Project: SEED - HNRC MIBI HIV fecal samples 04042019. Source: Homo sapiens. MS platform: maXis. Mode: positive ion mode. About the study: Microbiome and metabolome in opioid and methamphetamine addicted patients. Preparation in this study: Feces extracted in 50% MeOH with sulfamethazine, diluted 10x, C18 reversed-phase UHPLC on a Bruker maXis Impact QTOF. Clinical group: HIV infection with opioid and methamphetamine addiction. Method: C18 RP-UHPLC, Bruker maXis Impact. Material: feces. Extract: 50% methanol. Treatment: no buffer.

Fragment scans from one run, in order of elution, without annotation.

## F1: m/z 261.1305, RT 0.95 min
mz,intensity
261.131,999
230.051,62
229.050,162
86.096,89
84.076,49

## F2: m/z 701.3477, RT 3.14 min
mz,intensity
701.355,53
699.284,999
644.008,98
512.207,99
504.247,61
486.218,73
316.145,56
229.154,291
229.123,63
201.123,140
199.144,69
189.124,97
173.129,122
159.089,65

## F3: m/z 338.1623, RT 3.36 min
mz,intensity
338.164,999
304.043,586
295.077,601
99.046,615

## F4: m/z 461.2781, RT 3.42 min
mz,intensity
233.100,51
231.170,233
231.116,234
204.124,73
203.122,999
201.124,73
158.099,391
136.076,92
129.102,82
120.082,99
104.054,173
86.098,205
84.082,88

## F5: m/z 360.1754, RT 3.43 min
mz,intensity
360.174,999
331.172,113
233.071,138
202.104,109
199.179,149
183.072,109
86.096,258

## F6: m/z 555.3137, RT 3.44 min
mz,intensity
541.261,54
412.185,92
355.161,70
284.125,51
230.158,120
229.154,999
227.101,60
183.148,82
86.097,46
70.066,65

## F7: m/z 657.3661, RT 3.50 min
mz,intensity
657.366,999
654.337,53
570.301,32
136.074,73
129.103,103
120.082,37

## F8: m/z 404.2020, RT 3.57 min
mz,intensity
404.200,999
401.695,46
393.207,64
391.186,62
375.198,125
349.179,87
347.164,90
331.181,63
305.158,97
261.141,39
233.070,53
99.042,95
89.061,71

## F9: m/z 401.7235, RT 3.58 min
mz,intensity
375.206,503
349.187,685
305.155,555
303.144,536
262.110,594
177.112,712
133.086,999
115.960,646
99.042,575

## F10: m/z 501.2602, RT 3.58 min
mz,intensity
501.259,999
499.253,37
498.754,188
498.249,258
393.212,62
371.175,40
349.179,41
305.153,40
217.104,44
173.078,38
155.071,35
133.085,40
129.101,50
89.059,72

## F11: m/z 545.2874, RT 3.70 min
mz,intensity
545.285,999
543.280,39
542.778,85
542.277,171
520.770,17
481.261,16
437.234,39
393.209,44
349.184,43
305.156,34
261.130,37
217.104,29
133.086,53
89.059,27

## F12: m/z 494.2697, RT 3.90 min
mz,intensity
494.268,999
492.255,9
491.757,25
491.262,25
473.913,9
469.246,9
233.070,10
177.111,39
144.077,44
133.083,70
122.066,10
120.080,9
90.063,9
89.061,42

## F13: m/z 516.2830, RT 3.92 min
mz,intensity
516.283,999
514.276,9
513.777,19
513.273,27
221.139,7
188.103,6
177.112,30
166.090,13
144.077,27
133.085,46
89.060,40

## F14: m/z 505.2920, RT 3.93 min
mz,intensity
479.246,55
221.136,100
178.116,62
177.112,490
166.088,68
155.100,57
144.077,222
134.089,97
133.085,999
131.071,57
124.081,109
102.067,139
89.060,763
87.045,131

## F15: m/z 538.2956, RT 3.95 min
mz,intensity
538.295,999
536.287,6
535.788,20
535.289,20
221.138,10
188.104,7
177.111,30
166.090,10
144.077,26
133.085,37
89.060,28

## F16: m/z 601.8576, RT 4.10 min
mz,intensity
552.947,81
375.199,73
309.188,78
221.140,138
210.118,158
188.102,106
177.112,602
166.090,397
144.078,591
134.090,122
133.085,999
124.077,68
122.064,69
89.059,605

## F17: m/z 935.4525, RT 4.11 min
mz,intensity
808.403,311
807.399,741
708.331,253
530.280,338
529.277,999
412.198,488
336.202,145
315.144,131
284.138,558
256.145,245
246.145,345
229.117,189
228.134,281
159.090,244

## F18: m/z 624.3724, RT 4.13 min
mz,intensity
622.029,999
540.005,115

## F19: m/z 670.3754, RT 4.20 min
mz,intensity
670.375,999
667.222,25
188.104,30
187.144,23
177.114,52
166.088,24
144.076,100
133.085,68
131.073,24
129.103,35
89.061,30
87.046,25

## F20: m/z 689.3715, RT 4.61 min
mz,intensity
689.372,999
173.128,13
120.079,15
86.097,10

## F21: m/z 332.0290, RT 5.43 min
mz,intensity
266.017,225
262.009,254
260.008,999
253.069,483
252.060,292
248.008,555
240.002,525
238.047,396
225.039,419
219.041,354
218.038,355
217.028,192
184.075,644
183.067,249

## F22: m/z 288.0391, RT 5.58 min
mz,intensity
288.039,387
268.032,404
253.070,545
252.064,292
250.006,230
248.010,999
238.047,340
233.065,619
232.056,209
219.044,333
218.036,386
217.028,263
184.075,957
183.067,371

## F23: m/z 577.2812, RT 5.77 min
mz,intensity
313.126,49
312.129,143
311.126,999
142.938,235

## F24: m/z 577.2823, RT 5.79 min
mz,intensity
313.123,54
312.129,141
311.126,999
142.938,224

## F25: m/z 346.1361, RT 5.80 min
mz,intensity
341.134,82
305.108,89
243.163,45
190.955,64
172.942,213
154.932,499
138.917,77
136.921,999

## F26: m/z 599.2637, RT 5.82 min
mz,intensity
599.263,71
313.125,66
312.130,172
311.126,999
142.938,176

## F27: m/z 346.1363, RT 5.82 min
mz,intensity
341.127,76
323.123,51
305.107,73
190.952,94
172.943,273
154.931,452
136.921,999

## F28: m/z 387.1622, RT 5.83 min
mz,intensity
359.140,67
342.135,42
341.129,231
323.118,177
305.108,176
272.834,70
192.879,62
190.953,83
172.943,276
154.932,522
136.921,999

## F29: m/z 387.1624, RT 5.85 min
mz,intensity
359.141,63
341.131,231
323.120,194
305.110,185
210.890,40
190.953,158
172.942,251
154.932,581
136.921,999

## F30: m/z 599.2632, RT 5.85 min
mz,intensity
599.263,83
313.125,74
312.128,145
311.126,999
142.938,153

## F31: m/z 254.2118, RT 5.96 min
mz,intensity
252.036,214
237.017,145
234.028,427
233.036,128
232.032,999
218.071,135
217.069,723
216.062,299
202.040,269
201.033,485
197.062,560
170.053,106
167.073,557
166.065,117

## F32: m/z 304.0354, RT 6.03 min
mz,intensity
304.035,533
289.025,48
288.021,287
287.025,133
286.023,879
252.064,48
251.054,266
250.005,104
248.008,324
223.062,51
219.025,220
218.033,72
217.029,999
182.057,42

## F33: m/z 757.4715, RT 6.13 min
mz,intensity
757.472,999

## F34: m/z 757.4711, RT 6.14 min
mz,intensity
757.471,999
133.085,5

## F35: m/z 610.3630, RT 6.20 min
mz,intensity
610.361,999
607.858,13
607.353,28
583.306,13
569.314,26
525.288,20
481.259,18
188.103,17
177.112,29
166.089,14
144.077,20
133.085,50
102.068,11
89.060,30

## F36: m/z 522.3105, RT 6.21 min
mz,intensity
522.309,999
519.316,27
481.264,66
377.201,32
316.184,27
261.139,27
221.135,31
188.101,29
184.072,79
147.079,38
144.076,66
133.086,96
89.058,50
87.043,24

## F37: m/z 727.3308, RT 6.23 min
mz,intensity
727.331,999
627.398,12
626.394,7
625.393,7
607.382,8

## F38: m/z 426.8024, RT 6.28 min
mz,intensity
346.189,203
328.178,989
320.211,139
311.172,158
310.167,999
303.203,183
302.199,609
285.192,208
284.189,910
266.178,680
259.157,170
241.146,166
223.135,179
90.055,597

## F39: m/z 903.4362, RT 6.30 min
mz,intensity
903.436,999
823.540,8
804.501,12
803.502,48
802.501,73
801.493,22
609.381,12
316.182,9
277.216,14
233.192,5
177.111,6
133.086,9

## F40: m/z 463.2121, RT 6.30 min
mz,intensity
463.214,506
461.201,152
433.108,152
413.248,144
412.746,720
412.242,999
345.059,178
319.171,235
316.185,373
233.070,298
213.992,159
199.964,154
121.065,296

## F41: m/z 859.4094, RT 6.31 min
mz,intensity
859.411,999
780.509,39
779.518,26
759.471,82
758.480,65
316.182,31
277.217,74
259.205,22
233.189,99
219.122,25
177.110,24
165.089,24
133.087,112
89.061,46

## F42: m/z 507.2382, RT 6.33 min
mz,intensity
507.238,794
504.730,43
504.230,67
457.275,124
456.771,587
456.270,999
389.087,51
277.095,43

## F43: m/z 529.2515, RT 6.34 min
mz,intensity
529.251,920
526.242,87
479.784,44
479.284,265
478.784,747
478.281,999
251.080,49

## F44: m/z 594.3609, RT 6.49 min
mz,intensity
594.362,999
592.378,145
592.331,72
591.369,414
533.374,72
128.953,66

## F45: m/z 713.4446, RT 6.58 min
mz,intensity
713.445,999
387.221,6

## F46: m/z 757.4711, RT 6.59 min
mz,intensity
757.471,999

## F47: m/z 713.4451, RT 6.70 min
mz,intensity
713.445,999

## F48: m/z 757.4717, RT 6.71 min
mz,intensity
757.471,999

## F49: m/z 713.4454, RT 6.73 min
mz,intensity
713.445,999

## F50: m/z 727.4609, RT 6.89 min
mz,intensity
727.460,999
727.307,6

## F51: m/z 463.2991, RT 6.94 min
mz,intensity
463.302,999
460.768,9
460.267,8
419.247,9
351.168,8
337.165,15
331.170,10
127.035,13
121.066,11
111.041,8

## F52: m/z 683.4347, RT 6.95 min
mz,intensity
683.435,999
597.331,7

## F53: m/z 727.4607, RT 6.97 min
mz,intensity
727.460,999

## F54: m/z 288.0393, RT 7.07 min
mz,intensity
288.039,999
273.015,18
262.006,56
261.014,32
260.008,192
253.072,26
252.064,40
248.009,23
232.012,35
225.039,30
220.035,17
218.036,25
205.003,18
184.075,32

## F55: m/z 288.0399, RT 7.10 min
mz,intensity
288.039,999
262.009,77
260.010,236
253.072,34
252.065,66
248.009,24
232.998,18
232.013,81
225.039,27
224.032,18
218.042,30
217.999,24
212.006,21
184.074,29

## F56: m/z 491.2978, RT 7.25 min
mz,intensity
491.297,999

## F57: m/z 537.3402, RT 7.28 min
mz,intensity
537.339,999
535.310,27

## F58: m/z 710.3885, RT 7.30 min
mz,intensity
710.393,999
652.409,14
651.398,18
277.217,12

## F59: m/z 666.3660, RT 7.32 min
mz,intensity
666.366,999
663.411,8
608.383,11
607.375,18
278.224,8
130.034,12

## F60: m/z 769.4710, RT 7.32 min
mz,intensity
769.472,999
769.321,17
769.287,16
